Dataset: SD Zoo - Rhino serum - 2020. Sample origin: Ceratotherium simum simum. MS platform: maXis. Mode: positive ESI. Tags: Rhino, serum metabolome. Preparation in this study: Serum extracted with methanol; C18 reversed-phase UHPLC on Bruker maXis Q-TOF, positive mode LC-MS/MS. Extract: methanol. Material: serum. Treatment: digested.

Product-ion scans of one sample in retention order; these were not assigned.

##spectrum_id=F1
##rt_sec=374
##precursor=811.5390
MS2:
#1 123.041|26
#2 811.539|999
END

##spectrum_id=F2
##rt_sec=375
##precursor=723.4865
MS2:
#1 237.117|31
#2 437.188|31
#3 723.487|999
END

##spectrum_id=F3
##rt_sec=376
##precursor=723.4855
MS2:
#1 123.041|24
#2 137.054|23
#3 179.068|24
#4 365.203|23
#5 434.232|21
#6 723.487|999
END

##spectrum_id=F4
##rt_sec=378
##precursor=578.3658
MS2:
#1 89.058|81
#2 209.075|34
#3 261.104|33
#4 354.203|30
#5 575.374|33
#6 578.364|999
END

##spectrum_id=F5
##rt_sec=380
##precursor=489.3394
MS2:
#1 133.087|36
#2 211.093|27
#3 489.339|999
END

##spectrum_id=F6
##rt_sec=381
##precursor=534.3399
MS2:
#1 137.056|51
#2 431.170|45
#3 531.318|66
#4 534.339|999
END

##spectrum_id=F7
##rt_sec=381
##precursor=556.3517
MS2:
#1 103.075|65
#2 237.105|50
#3 253.147|63
#4 271.161|49
#5 554.349|50
#6 556.349|999
END

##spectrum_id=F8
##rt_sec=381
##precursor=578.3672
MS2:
#1 123.043|64
#2 137.055|79
#3 235.132|49
#4 473.300|48
#5 576.344|50
#6 578.365|999
END

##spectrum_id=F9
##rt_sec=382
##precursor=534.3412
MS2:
#1 89.061|49
#2 357.145|39
#3 531.330|85
#4 534.341|999
END

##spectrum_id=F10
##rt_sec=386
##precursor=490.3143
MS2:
#1 123.084|96
#2 169.091|94
#3 209.077|96
#4 450.135|96
#5 490.319|999
END

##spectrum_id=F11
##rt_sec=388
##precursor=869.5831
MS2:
#1 869.581|999
END

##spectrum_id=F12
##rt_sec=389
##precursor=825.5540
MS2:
#1 293.138|22
#2 491.276|24
#3 825.552|999
END

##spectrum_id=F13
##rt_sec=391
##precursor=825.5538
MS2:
#1 109.102|24
#2 235.137|27
#3 342.211|24
#4 825.556|999
END

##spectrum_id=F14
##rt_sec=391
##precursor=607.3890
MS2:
#1 123.041|31
#2 175.029|45
#3 197.074|37
#4 335.192|32
#5 362.270|38
#6 549.289|40
#7 607.384|999
END

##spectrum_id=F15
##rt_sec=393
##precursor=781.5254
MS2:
#1 243.825|22
#2 781.529|999
END

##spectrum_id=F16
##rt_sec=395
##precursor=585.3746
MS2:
#1 89.060|45
#2 133.087|36
#3 229.044|32
#4 251.089|40
#5 295.150|40
#6 339.178|30
#7 585.368|999
END

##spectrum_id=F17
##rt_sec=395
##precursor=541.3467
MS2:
#1 85.064|35
#2 89.058|48
#3 123.041|37
#4 133.086|32
#5 237.113|34
#6 538.833|33
#7 541.344|999
END

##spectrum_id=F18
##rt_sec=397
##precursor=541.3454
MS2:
#1 89.060|41
#2 123.078|35
#3 133.086|71
#4 147.103|40
#5 193.082|56
#6 195.098|49
#7 235.146|34
#8 237.108|45
#9 341.124|36
#10 538.832|37
#11 539.288|42
#12 541.346|999
END

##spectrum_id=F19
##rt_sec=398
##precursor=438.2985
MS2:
#1 83.087|35
#2 95.082|42
#3 121.060|34
#4 123.041|36
#5 155.010|64
#6 165.050|39
#7 209.077|36
#8 266.286|999
#9 267.287|270
#10 268.290|42
#11 275.158|34
#12 279.123|34
#13 284.295|311
#14 305.092|35
#15 311.185|37
#16 438.294|62
END

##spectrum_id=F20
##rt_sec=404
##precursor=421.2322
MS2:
#1 146.980|439
#2 149.025|59
#3 203.043|127
#4 221.054|357
#5 237.097|43
#6 285.110|66
#7 321.144|440
#8 322.147|46
#9 333.178|73
#10 341.260|52
#11 351.188|94
#12 369.188|49
#13 370.191|53
#14 419.182|536
#15 421.234|999
END

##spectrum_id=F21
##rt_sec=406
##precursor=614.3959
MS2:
#1 89.058|40
#2 121.067|32
#3 123.044|54
#4 145.122|51
#5 295.157|39
#6 317.209|88
#7 351.190|29
#8 369.198|39
#9 371.159|75
#10 611.390|39
#11 614.392|999
END

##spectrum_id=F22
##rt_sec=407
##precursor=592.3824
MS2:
#1 89.058|55
#2 105.068|50
#3 123.045|36
#4 159.137|32
#5 197.083|25
#6 293.136|32
#7 592.380|999
END

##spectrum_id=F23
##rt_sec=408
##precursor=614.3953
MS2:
#1 89.057|33
#2 103.076|38
#3 123.044|45
#4 123.080|41
#5 165.053|35
#6 179.068|51
#7 237.106|35
#8 317.213|102
#9 323.140|32
#10 614.394|999
END

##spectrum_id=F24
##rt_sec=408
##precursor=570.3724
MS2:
#1 121.061|21
#2 133.087|22
#3 164.081|20
#4 197.079|41
#5 209.076|30
#6 237.110|22
#7 309.140|27
#8 339.198|30
#9 568.358|20
#10 570.368|999
END

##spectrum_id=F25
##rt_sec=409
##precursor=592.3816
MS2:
#1 89.059|32
#2 103.075|31
#3 123.044|34
#4 137.055|28
#5 179.067|28
#6 237.151|27
#7 295.120|27
#8 295.150|36
#9 317.205|68
#10 339.189|30
#11 589.325|35
#12 589.367|47
#13 592.383|999
END

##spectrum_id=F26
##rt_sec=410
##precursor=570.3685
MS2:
#1 89.058|26
#2 103.072|52
#3 137.063|27
#4 193.084|34
#5 237.107|37
#6 267.117|35
#7 279.119|29
#8 283.112|28
#9 339.184|26
#10 353.166|27
#11 570.366|999
END

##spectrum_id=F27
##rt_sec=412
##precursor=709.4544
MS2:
#1 89.058|75
#2 101.095|73
#3 123.081|89
#4 133.086|65
#5 467.206|71
#6 707.103|61
#7 709.454|999
END

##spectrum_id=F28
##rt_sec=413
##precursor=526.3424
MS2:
#1 89.058|64
#2 133.085|66
#3 181.086|68
#4 195.101|49
#5 221.113|58
#6 467.198|85
#7 526.340|999
END

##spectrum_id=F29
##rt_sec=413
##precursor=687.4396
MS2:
#1 89.062|64
#2 223.097|34
#3 687.438|999
END

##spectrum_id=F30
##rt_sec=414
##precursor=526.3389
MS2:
#1 121.067|58
#2 123.042|86
#3 133.087|76
#4 145.017|39
#5 147.100|52
#6 147.119|35
#7 189.051|35
#8 227.128|35
#9 523.330|60
#10 524.650|40
#11 526.340|999
END

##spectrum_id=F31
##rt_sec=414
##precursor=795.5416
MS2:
#1 129.091|36
#2 329.113|37
#3 795.545|999
END

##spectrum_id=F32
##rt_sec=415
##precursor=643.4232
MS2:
#1 89.060|55
#2 133.085|42
#3 137.061|49
#4 165.054|36
#5 203.163|30
#6 323.149|47
#7 371.162|48
#8 641.755|36
#9 643.417|999
END

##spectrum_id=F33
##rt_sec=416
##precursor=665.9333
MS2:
#1 123.043|105
#2 197.080|90
#3 213.113|47
#4 243.056|38
#5 323.156|72
#6 327.150|38
#7 364.288|81
#8 371.163|58
#9 663.346|51
#10 664.342|76
#11 665.931|999
END

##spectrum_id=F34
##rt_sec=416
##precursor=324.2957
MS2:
#1 69.071|11
#2 82.066|53
#3 83.086|13
#4 95.074|13
#5 95.087|15
#6 96.080|18
#7 97.067|11
#8 97.104|13
#9 107.087|15
#10 124.119|11
#11 135.118|18
#12 252.273|113
#13 253.277|16
#14 264.273|999
#15 265.112|13
#16 265.276|207
#17 266.282|30
#18 282.283|44
END

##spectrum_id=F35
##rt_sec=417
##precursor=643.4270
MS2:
#1 123.046|25
#2 163.077|31
#3 209.083|28
#4 311.147|27
#5 561.403|85
#6 562.408|32
#7 640.407|29
#8 641.431|28
#9 641.766|28
#10 643.425|999
END

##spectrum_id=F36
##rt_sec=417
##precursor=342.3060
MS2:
#1 82.066|34
#2 83.089|13
#3 95.087|14
#4 96.081|17
#5 109.103|14
#6 121.103|13
#7 252.274|130
#8 253.278|30
#9 264.273|999
#10 265.277|216
#11 266.278|18
#12 282.284|34
#13 306.288|14
END

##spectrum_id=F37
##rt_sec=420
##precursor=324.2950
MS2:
#1 79.055|13
#2 82.066|47
#3 93.071|18
#4 95.087|13
#5 96.081|18
#6 107.087|11
#7 109.103|11
#8 252.272|125
#9 253.279|16
#10 264.273|999
#11 265.276|191
#12 266.280|15
#13 282.283|26
END

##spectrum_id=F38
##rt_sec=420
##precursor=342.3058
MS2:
#1 79.055|12
#2 82.065|33
#3 95.085|11
#4 96.082|16
#5 121.103|11
#6 252.273|117
#7 253.276|22
#8 264.273|999
#9 265.276|188
#10 266.280|15
#11 282.284|30
END

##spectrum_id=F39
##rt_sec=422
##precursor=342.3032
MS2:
#1 82.066|36
#2 96.081|23
#3 121.102|11
#4 252.271|118
#5 253.273|15
#6 264.271|999
#7 265.273|210
#8 266.279|21
#9 282.282|31
END

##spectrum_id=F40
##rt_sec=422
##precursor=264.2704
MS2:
#1 82.065|224
#2 94.071|44
#3 95.076|40
#4 96.079|41
#5 149.024|44
#6 264.271|999
END

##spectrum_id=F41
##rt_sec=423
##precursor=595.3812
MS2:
#1 111.043|18
#2 123.038|23
#3 133.084|24
#4 177.091|17
#5 211.097|22
#6 237.108|14
#7 251.123|19
#8 253.101|18
#9 255.119|15
#10 293.132|19
#11 364.293|15
#12 365.283|14
#13 592.706|67
#14 593.041|49
#15 593.369|25
#16 595.381|999
END

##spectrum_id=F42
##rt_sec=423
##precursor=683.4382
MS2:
#1 177.091|26
#2 197.078|39
#3 202.079|30
#4 209.082|32
#5 264.270|70
#6 306.283|37
#7 313.167|36
#8 341.159|33
#9 364.285|62
#10 680.416|37
#11 681.425|45
#12 683.432|999
END

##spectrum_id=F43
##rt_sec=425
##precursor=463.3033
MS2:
#1 123.042|22
#2 123.083|23
#3 127.038|36
#4 337.165|36
#5 377.190|41
#6 460.294|104
#7 460.798|41
#8 461.336|25
#9 463.302|999
END

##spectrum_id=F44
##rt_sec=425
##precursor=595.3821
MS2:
#1 123.041|43
#2 197.082|32
#3 237.113|38
#4 311.147|33
#5 364.279|26
#6 535.318|26
#7 592.703|45
#8 593.045|65
#9 593.365|38
#10 595.384|999
END

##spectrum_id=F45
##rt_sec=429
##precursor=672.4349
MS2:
#1 89.060|46
#2 123.038|51
#3 133.087|63
#4 147.099|36
#5 237.106|31
#6 371.162|29
#7 521.294|36
#8 672.435|999
END

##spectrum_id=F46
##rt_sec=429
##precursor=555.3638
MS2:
#1 89.062|34
#2 123.041|81
#3 177.092|41
#4 179.065|49
#5 181.085|61
#6 209.077|34
#7 237.113|40
#8 239.087|35
#9 253.102|50
#10 293.136|32
#11 323.151|40
#12 385.176|44
#13 513.265|54
#14 552.353|180
#15 552.849|43
#16 553.273|40
#17 553.372|69
#18 555.359|999
END

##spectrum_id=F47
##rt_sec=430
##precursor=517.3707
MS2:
#1 121.064|23
#2 123.078|19
#3 137.057|44
#4 196.102|18
#5 385.189|23
#6 517.372|999
END

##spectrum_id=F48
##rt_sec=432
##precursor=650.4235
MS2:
#1 137.058|37
#2 211.095|50
#3 301.113|34
#4 327.141|38
#5 343.218|35
#6 375.218|30
#7 650.423|999
END

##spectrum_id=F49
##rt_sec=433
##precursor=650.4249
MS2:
#1 113.060|48
#2 123.041|47
#3 123.081|55
#4 195.104|42
#5 407.203|49
#6 647.930|51
#7 650.430|999
END

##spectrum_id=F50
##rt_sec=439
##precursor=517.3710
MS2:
#1 231.055|52
#2 238.114|60
#3 517.369|999
END

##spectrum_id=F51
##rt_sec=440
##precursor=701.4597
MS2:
#1 101.060|54
#2 133.082|62
#3 253.108|54
#4 343.168|51
#5 383.166|49
#6 644.006|50
#7 698.447|51
#8 701.456|999
END

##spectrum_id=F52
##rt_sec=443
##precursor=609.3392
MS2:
#1 133.084|47
#2 181.084|40
#3 263.131|34
#4 268.124|35
#5 311.147|42
#6 321.173|37
#7 606.390|248
#8 606.902|149
#9 607.327|73
#10 607.407|183
#11 609.340|999
END

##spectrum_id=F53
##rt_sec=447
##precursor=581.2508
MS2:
#1 133.086|70
#2 307.147|45
#3 460.294|45
#4 578.314|105
#5 578.808|65
#6 579.319|109
#7 579.388|539
#8 581.251|999
END

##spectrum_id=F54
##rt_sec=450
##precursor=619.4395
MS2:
#1 287.951|31
#2 289.945|43
#3 309.946|35
#4 331.953|99
#5 351.958|68
#6 353.957|60
#7 391.974|34
#8 393.971|203
#9 395.969|37
#10 413.976|119
#11 415.973|102
#12 416.958|34
#13 455.988|132
#14 457.985|47
#15 475.992|188
#16 477.989|330
#17 540.005|808
#18 541.009|72
#19 558.016|270
#20 581.250|341
#21 582.257|55
#22 619.439|999
END

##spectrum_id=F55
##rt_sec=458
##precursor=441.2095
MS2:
#1 80.946|339
#2 121.063|297
#3 123.044|460
#4 123.080|418
#5 221.114|308
#6 237.110|999
#7 251.130|377
#8 255.123|387
#9 293.140|290
#10 311.146|360
END

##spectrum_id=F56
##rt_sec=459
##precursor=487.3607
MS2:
#1 121.062|51
#2 123.039|31
#3 181.087|42
#4 209.079|34
#5 485.117|107
#6 487.363|999
END

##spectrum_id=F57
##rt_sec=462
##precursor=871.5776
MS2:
#1 123.041|32
#2 177.090|31
#3 253.138|45
#4 869.486|49
#5 871.578|999
END

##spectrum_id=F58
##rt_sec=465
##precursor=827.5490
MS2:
#1 197.078|33
#2 311.152|36
#3 825.549|69
#4 827.552|999
END

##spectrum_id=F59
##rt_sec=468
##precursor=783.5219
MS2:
#1 193.086|63
#2 313.166|71
#3 425.220|51
#4 781.527|74
#5 783.525|999
END

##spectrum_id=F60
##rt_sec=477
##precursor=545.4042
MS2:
#1 121.104|30
#2 195.093|37
#3 211.093|33
#4 311.153|39
#5 343.221|28
#6 543.382|35
#7 545.402|999
END

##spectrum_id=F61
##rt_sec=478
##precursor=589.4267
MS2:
#1 123.041|48
#2 181.084|37
#3 237.111|43
#4 271.115|39
#5 283.116|43
#6 295.151|30
#7 311.152|40
#8 589.428|999
END

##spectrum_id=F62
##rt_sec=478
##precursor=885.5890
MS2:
#1 267.117|52
#2 323.148|54
#3 367.177|44
#4 459.228|43
#5 467.264|48
#6 885.591|999
END

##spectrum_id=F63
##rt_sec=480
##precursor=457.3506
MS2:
#1 97.063|55
#2 123.042|82
#3 167.060|43
#4 179.066|50
#5 181.087|39
#6 183.063|43
#7 197.081|57
#8 209.078|44
#9 293.137|37
#10 457.351|999
END
